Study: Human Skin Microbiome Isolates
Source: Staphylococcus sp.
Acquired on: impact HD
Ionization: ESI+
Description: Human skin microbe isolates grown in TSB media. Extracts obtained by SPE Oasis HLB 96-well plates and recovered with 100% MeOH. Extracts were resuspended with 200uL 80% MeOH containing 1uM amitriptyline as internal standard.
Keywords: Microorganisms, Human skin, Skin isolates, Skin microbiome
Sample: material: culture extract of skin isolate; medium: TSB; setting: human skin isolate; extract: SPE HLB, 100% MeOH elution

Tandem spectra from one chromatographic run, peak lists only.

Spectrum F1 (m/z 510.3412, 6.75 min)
95.053;34,137.032;28,171.041;39,181.064;40,
193.064;26,228.215;35,249.129;24,256.247;359,
257.253;102,283.251;213,284.251;69,507.255;41,
507.290;28,510.342;1000

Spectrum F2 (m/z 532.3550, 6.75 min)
147.098;15,184.869;23,210.100;15,267.107;16,
293.124;14,361.184;19,495.299;117,496.305;15,
529.373;14,529.414;39,530.418;23,532.355;1000

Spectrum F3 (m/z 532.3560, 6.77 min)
123.014;27,133.059;26,166.065;28,184.866;33,
349.193;25,361.187;41,495.297;111,529.382;33,
529.425;46,530.426;39,532.356;1000

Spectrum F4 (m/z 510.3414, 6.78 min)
171.042;36,184.867;33,197.111;30,228.215;36,
256.249;457,257.251;69,274.261;30,283.249;354,
284.251;39,507.246;32,507.282;33,507.324;41,
507.361;35,510.340;1000

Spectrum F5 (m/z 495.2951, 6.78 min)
184.868;82,237.092;54,337.198;40,441.208;41,
493.234;63,495.295;1000

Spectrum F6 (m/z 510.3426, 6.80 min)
171.040;102,184.868;83,197.058;73,237.091;85,
256.248;802,257.253;113,274.260;131,281.119;101,
283.249;1000,284.249;133,311.285;83,451.297;75,
507.289;117,510.339;718

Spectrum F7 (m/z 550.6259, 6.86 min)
123.012;25,181.065;19,184.866;35,229.137;19,
298.337;50,361.260;20,487.411;19,511.301;21,
547.386;19,547.438;24,550.626;1000

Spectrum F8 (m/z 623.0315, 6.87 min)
289.930;78,331.943;135,351.950;105,393.963;235,
413.970;142,415.966;150,455.982;210,457.982;75,
475.989;221,477.986;373,540.003;1000,541.008;103,
558.014;334,623.032;893

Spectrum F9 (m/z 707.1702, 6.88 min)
225.038;22,299.052;33,355.061;37,357.054;23,
361.015;28,495.266;39,537.486;30,607.398;31,
663.453;35,705.350;33,705.478;22,705.527;39,
707.171;1000

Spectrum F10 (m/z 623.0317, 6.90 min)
289.930;91,331.943;148,333.938;68,351.952;94,
393.964;260,413.970;199,415.966;166,455.983;232,
475.990;243,477.984;439,540.004;1000,541.007;99,
558.015;357,623.032;946

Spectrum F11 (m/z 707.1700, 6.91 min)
149.020;14,285.001;14,355.056;20,357.058;35,
359.022;14,361.020;13,431.085;19,495.264;17,
551.319;25,607.389;24,663.450;17,705.380;21,
705.488;22,707.171;1000

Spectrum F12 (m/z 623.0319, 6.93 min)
289.930;97,331.943;140,351.951;119,393.963;269,
413.969;160,415.966;148,455.981;206,457.977;71,
475.990;288,477.985;392,540.004;1000,541.005;101,
558.013;339,623.031;841

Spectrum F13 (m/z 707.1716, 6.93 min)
123.016;22,181.059;19,184.868;37,223.046;19,
356.060;27,357.059;19,361.014;23,495.259;39,
551.327;44,607.393;29,663.454;35,705.379;33,
705.511;38,707.170;1000

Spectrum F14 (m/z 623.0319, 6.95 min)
289.930;68,331.944;138,351.949;101,393.964;271,
413.970;166,415.966;152,455.981;200,457.980;67,
475.992;235,477.984;382,540.002;1000,541.005;120,
558.014;353,623.031;815

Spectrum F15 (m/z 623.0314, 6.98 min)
289.932;67,331.944;114,351.951;80,393.964;246,
413.970;156,415.967;157,455.984;209,457.978;70,
475.988;251,477.985;398,540.003;1000,541.006;114,
558.016;319,623.032;903

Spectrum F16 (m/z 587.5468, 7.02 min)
184.868;33,200.930;20,263.114;16,519.259;114,
520.268;17,527.442;20,558.018;28,585.443;32,
585.528;22,587.548;1000

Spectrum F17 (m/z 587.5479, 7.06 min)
181.063;12,184.868;30,200.932;11,209.060;15,
307.153;11,363.171;15,437.183;12,519.259;40,
520.256;11,558.013;26,585.074;10,585.438;44,
585.485;28,587.548;1000

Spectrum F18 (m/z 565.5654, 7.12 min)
184.867;60,281.282;126,282.267;1000,283.270;200,
284.277;73,299.294;142,300.295;79,309.314;101,
310.299;964,311.301;194,312.312;59,327.325;111,
328.325;65,563.376;66

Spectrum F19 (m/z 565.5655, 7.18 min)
193.064;35,281.282;159,282.266;1000,283.271;234,
284.279;49,299.294;170,300.297;37,309.315;150,
310.299;901,311.300;261,312.311;81,327.326;127,
328.326;49,563.372;42

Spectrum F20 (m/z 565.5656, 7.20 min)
184.866;35,281.281;219,282.266;1000,283.268;260,
284.279;60,299.294;151,300.302;39,309.315;179,
310.300;931,311.303;259,312.313;39,327.328;165,
328.332;68,565.567;45

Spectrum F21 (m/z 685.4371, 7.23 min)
311.283;5,685.437;1000

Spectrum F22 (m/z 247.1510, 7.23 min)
107.032;121,124.060;1000,125.064;93,148.063;234,
165.090;127

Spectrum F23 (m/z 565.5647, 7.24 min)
281.283;163,282.267;1000,283.269;214,284.280;51,
299.293;137,300.298;65,309.313;135,310.299;961,
311.301;263,312.316;33,327.327;162,328.328;65,
565.567;67

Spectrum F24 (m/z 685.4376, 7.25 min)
685.437;1000,685.574;5

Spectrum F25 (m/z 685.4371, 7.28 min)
685.437;1000,685.571;7

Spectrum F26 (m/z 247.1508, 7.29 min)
107.031;105,124.060;1000,148.063;297,165.090;104

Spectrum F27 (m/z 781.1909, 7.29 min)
116.116;152,122.068;49,184.871;28,226.936;33,
284.994;29,299.049;32,300.048;35,355.064;41,
356.060;29,495.257;30,664.464;28,777.580;35,
779.441;32,781.190;1000

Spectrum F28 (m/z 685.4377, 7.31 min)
685.437;1000

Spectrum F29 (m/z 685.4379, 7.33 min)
685.437;1000,685.567;5

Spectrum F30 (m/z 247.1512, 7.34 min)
83.029;38,107.032;114,124.060;1000,125.064;83,
148.062;287,165.090;125
